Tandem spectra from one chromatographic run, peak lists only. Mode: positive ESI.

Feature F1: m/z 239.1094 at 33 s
84.080 : 31; 91.054 : 11; 110.071 : 10; 119.049 : 13; 121.103 : 7; 123.044 : 23; 129.100 : 6; 130.086 : 14; 136.076 : 62; 147.042 : 8; 165.056 : 15; 179.055 : 100; 224.090 : 35; 225.097 : 6

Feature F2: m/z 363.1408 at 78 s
86.035 : 14; 111.055 : 5; 132.042 : 6; 150.055 : 6; 188.070 : 7; 205.099 : 6; 232.107 : 7; 260.100 : 37; 261.108 : 7; 276.105 : 7; 278.113 : 35; 279.113 : 6; 304.092 : 100; 305.102 : 12

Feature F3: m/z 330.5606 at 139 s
84.081 : 13; 130.085 : 17; 162.054 : 100; 163.058 : 17; 184.006 : 5; 200.001 : 6; 202.016 : 19; 208.061 : 17; 220.027 : 9; 238.038 : 11; 246.006 : 26; 264.017 : 25; 268.190 : 27; 282.026 : 25

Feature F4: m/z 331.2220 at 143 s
84.081 : 21; 130.085 : 19; 144.044 : 8; 162.055 : 100; 163.058 : 7; 202.017 : 21; 206.013 : 8; 220.028 : 12; 238.038 : 9; 246.006 : 20; 264.017 : 21; 268.189 : 23; 282.029 : 20; 331.220 : 8

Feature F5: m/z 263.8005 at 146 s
84.081 : 24; 103.055 : 15; 110.071 : 52; 120.080 : 100; 130.086 : 7; 136.085 : 10; 170.060 : 10; 171.062 : 8; 190.060 : 8; 195.087 : 10; 225.098 : 14; 235.082 : 6; 236.066 : 8; 253.092 : 28

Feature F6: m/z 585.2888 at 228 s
116.070 : 5; 120.080 : 7; 122.059 : 7; 126.054 : 4; 138.053 : 11; 166.048 : 100; 167.051 : 9; 251.137 : 5; 295.163 : 21; 296.166 : 5; 323.158 : 4; 541.263 : 9; 585.288 : 36

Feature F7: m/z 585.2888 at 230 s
116.069 : 6; 120.080 : 11; 122.059 : 7; 126.054 : 5; 138.054 : 13; 166.048 : 100; 167.052 : 9; 251.138 : 6; 295.163 : 21; 541.262 : 8; 585.288 : 34

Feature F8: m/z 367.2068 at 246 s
93.069 : 10; 95.084 : 9; 105.066 : 9; 121.100 : 9; 131.083 : 7; 133.098 : 8; 147.075 : 8; 147.116 : 7; 163.110 : 7; 275.195 : 9; 348.214 : 12; 365.188 : 18; 365.244 : 9; 367.205 : 100

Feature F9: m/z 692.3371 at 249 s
86.096 : 23; 130.063 : 77; 136.076 : 20; 147.111 : 23; 159.090 : 100; 160.094 : 21; 180.101 : 18; 187.143 : 21; 234.133 : 18; 235.118 : 28; 303.167 : 19; 331.148 : 26; 343.161 : 19; 345.102 : 26

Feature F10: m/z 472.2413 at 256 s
124.074 : 6; 168.064 : 9; 180.100 : 100; 181.104 : 11; 303.168 : 11; 347.157 : 18; 348.161 : 4

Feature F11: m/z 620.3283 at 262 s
206.116 : 100; 207.119 : 13; 250.105 : 21; 277.188 : 77; 278.192 : 14; 393.968 : 12; 454.266 : 78; 455.267 : 32; 472.277 : 56; 473.281 : 17; 477.985 : 22; 540.002 : 54; 558.012 : 17; 620.329 : 22

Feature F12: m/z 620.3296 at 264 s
206.116 : 30; 250.105 : 64; 277.189 : 19; 363.189 : 23; 391.183 : 16; 393.968 : 21; 415.969 : 15; 454.268 : 22; 455.984 : 19; 472.278 : 16; 475.991 : 21; 477.986 : 36; 540.003 : 100; 558.013 : 37

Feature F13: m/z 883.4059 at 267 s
250.142 : 11; 315.132 : 17; 323.089 : 94; 324.093 : 20; 422.158 : 21; 439.183 : 60; 440.187 : 17; 493.194 : 12; 589.250 : 23; 590.255 : 8; 617.245 : 100; 618.248 : 41; 619.250 : 9; 883.405 : 8

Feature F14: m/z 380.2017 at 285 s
107.083 : 5; 119.083 : 7; 121.102 : 4; 135.113 : 5; 137.057 : 5; 147.078 : 5; 206.080 : 9; 263.079 : 100; 264.083 : 23; 281.090 : 19; 291.072 : 11; 309.084 : 11; 346.272 : 10; 380.200 : 22

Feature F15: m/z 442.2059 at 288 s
137.058 : 100; 138.062 : 8; 177.052 : 8; 247.118 : 5; 250.141 : 10; 264.143 : 5; 267.168 : 7; 308.066 : 39; 309.070 : 8; 325.103 : 4; 351.084 : 27; 352.087 : 7; 422.159 : 10; 439.183 : 10

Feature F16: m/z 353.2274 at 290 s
95.084 : 15; 119.084 : 14; 133.099 : 17; 145.101 : 25; 147.115 : 24; 157.100 : 14; 159.115 : 24; 171.115 : 15; 173.130 : 16; 199.145 : 14; 203.065 : 16; 213.163 : 16; 351.212 : 17; 353.227 : 100

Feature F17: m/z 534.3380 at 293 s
241.190 : 6; 344.219 : 17; 362.229 : 100; 363.233 : 28; 534.337 : 6

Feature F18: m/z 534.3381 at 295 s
123.040 : 6; 144.101 : 14; 168.100 : 27; 246.167 : 8; 344.219 : 19; 362.230 : 100; 363.231 : 24; 429.229 : 6; 447.238 : 18; 465.249 : 16; 466.252 : 9; 531.362 : 8; 532.333 : 8; 534.335 : 12

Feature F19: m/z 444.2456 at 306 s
84.044 : 10; 122.059 : 24; 124.074 : 13; 130.048 : 26; 138.090 : 100; 140.105 : 19; 148.058 : 19; 207.147 : 16; 235.141 : 10; 251.173 : 52; 252.175 : 10; 279.167 : 9; 290.207 : 24; 444.244 : 16

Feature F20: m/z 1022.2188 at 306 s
337.250 : 8; 355.260 : 70; 356.263 : 17; 373.271 : 100; 374.274 : 24; 391.281 : 64; 392.284 : 18; 817.574 : 5

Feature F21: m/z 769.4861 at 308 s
95.085 : 8; 109.100 : 5; 123.116 : 7; 137.131 : 10; 151.146 : 5; 173.130 : 6; 195.136 : 5; 209.151 : 9; 223.167 : 5; 261.219 : 5; 279.229 : 100; 280.233 : 21; 355.260 : 14; 373.270 : 7

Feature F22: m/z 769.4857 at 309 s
81.070 : 7; 95.084 : 9; 123.115 : 7; 137.132 : 9; 151.146 : 4; 173.131 : 6; 195.135 : 5; 209.151 : 9; 223.167 : 6; 261.219 : 6; 279.229 : 100; 280.232 : 20; 355.260 : 12; 373.267 : 5

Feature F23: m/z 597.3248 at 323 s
180.099 : 69; 181.103 : 30; 210.088 : 50; 211.091 : 8; 228.098 : 10; 238.084 : 100; 239.086 : 21; 256.094 : 21; 303.167 : 24; 304.169 : 26; 323.172 : 41; 324.176 : 8; 344.165 : 8; 351.166 : 21

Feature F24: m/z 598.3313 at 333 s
162.053 : 100; 163.056 : 11; 180.099 : 7; 190.047 : 44; 191.050 : 5; 208.057 : 56; 209.061 : 7; 355.259 : 5

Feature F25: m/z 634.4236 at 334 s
444.305 : 13; 462.316 : 100; 463.321 : 32; 464.327 : 5; 634.425 : 21

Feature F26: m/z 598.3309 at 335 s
162.052 : 100; 163.056 : 10; 190.047 : 36; 191.051 : 6; 208.058 : 47; 209.062 : 5; 355.259 : 4

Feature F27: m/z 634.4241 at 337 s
444.307 : 6; 462.316 : 100; 463.320 : 31; 464.321 : 6; 634.424 : 12

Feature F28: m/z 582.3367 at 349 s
146.058 : 100; 147.061 : 12; 174.052 : 58; 175.056 : 8; 192.063 : 61; 193.066 : 8; 355.259 : 6

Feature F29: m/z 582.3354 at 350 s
146.058 : 100; 147.061 : 13; 174.052 : 52; 175.056 : 7; 192.063 : 54; 193.067 : 7; 355.259 : 6

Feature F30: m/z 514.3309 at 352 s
112.111 : 32; 123.079 : 21; 124.038 : 20; 137.094 : 26; 154.121 : 29; 170.115 : 18; 172.130 : 56; 282.204 : 24; 324.212 : 69; 342.224 : 100; 343.227 : 19; 344.239 : 30; 511.303 : 24; 512.307 : 16

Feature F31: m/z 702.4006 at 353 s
229.151 : 5; 287.172 : 10; 333.176 : 100; 334.180 : 21; 446.262 : 5; 474.254 : 14; 587.335 : 7

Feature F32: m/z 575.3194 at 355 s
116.068 : 6; 124.110 : 7; 158.095 : 12; 172.113 : 11; 206.097 : 7; 229.150 : 9; 264.266 : 7; 271.177 : 100; 272.181 : 21; 299.172 : 47; 300.175 : 11; 319.180 : 22; 347.174 : 6; 412.254 : 12

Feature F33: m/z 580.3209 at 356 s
146.058 : 42; 162.053 : 100; 163.054 : 9; 174.053 : 26; 190.047 : 34; 192.063 : 32; 208.058 : 51; 265.269 : 8; 267.116 : 9; 271.176 : 10; 335.216 : 14; 355.259 : 73; 356.263 : 23; 577.333 : 11

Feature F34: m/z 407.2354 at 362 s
84.080 : 6; 101.059 : 6; 109.103 : 6; 119.085 : 11; 121.063 : 11; 123.042 : 8; 123.077 : 13; 133.100 : 12; 135.078 : 6; 137.133 : 6; 143.084 : 7; 165.086 : 10; 207.095 : 6; 407.235 : 100

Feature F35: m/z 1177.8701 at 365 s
339.264 : 6; 357.274 : 100; 358.277 : 26; 375.284 : 17; 376.288 : 5; 785.582 : 12; 786.585 : 7

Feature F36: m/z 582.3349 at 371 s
128.047 : 4; 146.058 : 100; 147.061 : 10; 174.052 : 64; 175.055 : 8; 192.062 : 80; 193.066 : 10; 245.150 : 5; 355.258 : 64; 356.262 : 18

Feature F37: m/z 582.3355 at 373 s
146.057 : 100; 147.061 : 10; 174.052 : 60; 175.056 : 6; 192.062 : 75; 193.066 : 9; 245.150 : 5; 355.259 : 67; 356.262 : 19

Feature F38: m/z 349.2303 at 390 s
81.071 : 6; 95.084 : 16; 107.088 : 6; 109.100 : 12; 111.079 : 10; 119.083 : 12; 121.100 : 12; 123.076 : 6; 145.103 : 7; 193.086 : 6; 247.087 : 6; 277.214 : 7; 293.135 : 6; 349.229 : 100

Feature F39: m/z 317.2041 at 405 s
79.051 : 6; 105.069 : 7; 113.058 : 7; 119.083 : 11; 121.098 : 11; 123.080 : 9; 135.116 : 5; 147.112 : 9; 149.129 : 6; 157.018 : 6; 159.113 : 9; 317.204 : 100

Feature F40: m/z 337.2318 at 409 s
95.083 : 4; 111.043 : 4; 121.098 : 6; 123.042 : 100; 123.078 : 6; 124.043 : 6; 149.057 : 5; 163.073 : 7; 277.213 : 4; 305.208 : 19; 319.191 : 12

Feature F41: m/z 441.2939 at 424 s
81.069 : 27; 95.084 : 27; 149.094 : 61; 177.051 : 21; 181.048 : 22; 189.089 : 41; 195.061 : 52; 209.077 : 34; 223.091 : 34; 237.108 : 100; 238.111 : 22; 249.107 : 82; 291.152 : 26; 305.171 : 32

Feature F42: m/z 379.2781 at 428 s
93.072 : 7; 97.062 : 8; 119.083 : 9; 120.066 : 7; 123.042 : 100; 123.079 : 12; 137.055 : 9; 139.074 : 7; 151.075 : 6; 163.072 : 7; 165.126 : 8; 361.267 : 11; 377.187 : 8; 377.258 : 12

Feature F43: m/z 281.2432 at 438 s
81.069 : 8; 91.055 : 6; 99.043 : 17; 107.085 : 8; 109.063 : 7; 109.098 : 8; 123.079 : 17; 133.098 : 6; 137.095 : 7; 151.071 : 12; 165.090 : 7; 279.114 : 5; 279.146 : 7; 281.243 : 100

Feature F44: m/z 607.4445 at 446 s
109.099 : 3; 123.041 : 4; 123.078 : 3; 125.093 : 3; 137.056 : 4; 181.081 : 2; 197.073 : 3; 271.110 : 2; 277.211 : 4; 293.203 : 4; 337.231 : 30; 338.234 : 8; 605.394 : 5; 607.445 : 100

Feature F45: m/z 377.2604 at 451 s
81.069 : 10; 109.099 : 12; 112.025 : 10; 123.078 : 11; 130.998 : 47; 137.095 : 12; 149.010 : 20; 223.044 : 14; 319.189 : 34; 320.194 : 13; 337.199 : 37; 338.202 : 25; 375.241 : 14; 377.260 : 100

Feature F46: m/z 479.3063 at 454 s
113.058 : 9; 123.040 : 14; 165.088 : 8; 177.087 : 7; 181.081 : 8; 187.032 : 9; 193.078 : 7; 237.102 : 6; 249.102 : 6; 327.193 : 6; 395.250 : 12; 476.337 : 8; 477.348 : 10; 479.307 : 100

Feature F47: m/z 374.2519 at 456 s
95.084 : 38; 107.083 : 13; 121.098 : 18; 130.999 : 55; 133.100 : 15; 149.011 : 21; 161.128 : 10; 197.115 : 18; 263.233 : 23; 319.188 : 70; 320.191 : 11; 337.200 : 100; 338.203 : 18; 355.207 : 15

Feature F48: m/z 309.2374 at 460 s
79.053 : 34; 81.069 : 28; 91.054 : 25; 93.068 : 52; 95.083 : 66; 107.084 : 38; 109.099 : 31; 119.083 : 43; 121.099 : 25; 133.098 : 42; 135.114 : 45; 151.108 : 100; 161.130 : 35; 179.140 : 59

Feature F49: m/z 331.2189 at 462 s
83.048 : 5; 85.025 : 6; 97.062 : 6; 98.062 : 5; 121.101 : 5; 123.042 : 6; 123.078 : 10; 151.109 : 5; 157.009 : 5; 181.079 : 7; 183.061 : 9; 197.075 : 8; 255.114 : 12; 331.218 : 100

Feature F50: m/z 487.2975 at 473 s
95.084 : 12; 109.099 : 7; 123.038 : 9; 123.114 : 8; 169.082 : 13; 181.082 : 10; 195.096 : 8; 197.077 : 100; 198.080 : 16; 209.075 : 9; 223.091 : 7; 231.098 : 12; 235.090 : 7; 237.106 : 15

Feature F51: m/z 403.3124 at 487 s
83.084 : 6; 97.064 : 7; 109.100 : 8; 123.039 : 25; 123.078 : 12; 137.056 : 16; 179.066 : 7; 179.101 : 6; 183.060 : 11; 219.097 : 7; 255.115 : 12; 256.118 : 6; 401.292 : 9; 403.311 : 100

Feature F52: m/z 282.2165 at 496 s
105.069 : 5; 107.083 : 4; 123.077 : 6; 134.094 : 80; 135.101 : 7; 137.088 : 3; 147.115 : 5; 163.069 : 4; 210.122 : 11; 211.131 : 15; 223.090 : 4; 282.217 : 100

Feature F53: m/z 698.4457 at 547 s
89.058 : 6; 117.087 : 5; 123.041 : 10; 123.077 : 5; 137.054 : 9; 181.080 : 8; 197.075 : 7; 209.075 : 12; 223.090 : 6; 237.104 : 6; 267.117 : 7; 307.145 : 6; 369.180 : 7; 698.445 : 100

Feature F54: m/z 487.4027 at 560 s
123.039 : 9; 123.075 : 3; 137.054 : 3; 181.080 : 5; 193.080 : 3; 195.094 : 2; 197.076 : 5; 207.094 : 2; 209.074 : 7; 211.089 : 3; 221.111 : 3; 223.091 : 3; 485.386 : 12; 487.403 : 100

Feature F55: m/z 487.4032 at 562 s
123.040 : 13; 123.077 : 5; 137.054 : 5; 181.079 : 9; 183.058 : 4; 197.072 : 11; 209.074 : 7; 211.089 : 4; 223.090 : 4; 267.113 : 5; 283.110 : 4; 485.267 : 4; 485.386 : 14; 487.404 : 100

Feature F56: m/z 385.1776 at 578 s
121.063 : 35; 123.039 : 85; 123.078 : 31; 125.018 : 23; 137.055 : 35; 165.048 : 24; 179.063 : 20; 181.079 : 43; 183.059 : 25; 195.097 : 28; 197.076 : 22; 209.073 : 24; 237.106 : 31; 255.116 : 100

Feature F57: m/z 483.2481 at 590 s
123.040 : 100; 137.055 : 33; 179.064 : 24; 181.079 : 51; 193.079 : 39; 209.075 : 42; 221.112 : 34; 235.128 : 26; 237.106 : 58; 251.122 : 25; 255.114 : 25; 277.135 : 26; 293.131 : 25; 295.144 : 24

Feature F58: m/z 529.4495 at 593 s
121.059 : 4; 123.040 : 16; 137.055 : 9; 181.081 : 10; 193.079 : 7; 197.075 : 9; 209.073 : 9; 211.088 : 5; 221.114 : 4; 237.107 : 5; 255.115 : 7; 527.388 : 7; 527.433 : 16; 529.450 : 100

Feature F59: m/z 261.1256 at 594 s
97.063 : 5; 105.067 : 4; 109.099 : 8; 135.078 : 5; 259.109 : 5; 261.125 : 100

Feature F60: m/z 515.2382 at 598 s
121.059 : 24; 123.040 : 100; 137.055 : 45; 139.072 : 22; 165.048 : 33; 181.081 : 63; 193.081 : 31; 195.096 : 28; 197.074 : 39; 237.105 : 34; 255.115 : 36; 267.117 : 39; 309.157 : 24; 513.254 : 28

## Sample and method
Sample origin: Mus musculus
Acquired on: maXis
Preparation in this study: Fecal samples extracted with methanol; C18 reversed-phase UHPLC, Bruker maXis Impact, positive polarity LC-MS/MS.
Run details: method: C18 RP-UHPLC, positive mode, maXis Impact; material: feces; extract: methanol
Study: SEED Mouse Fecal
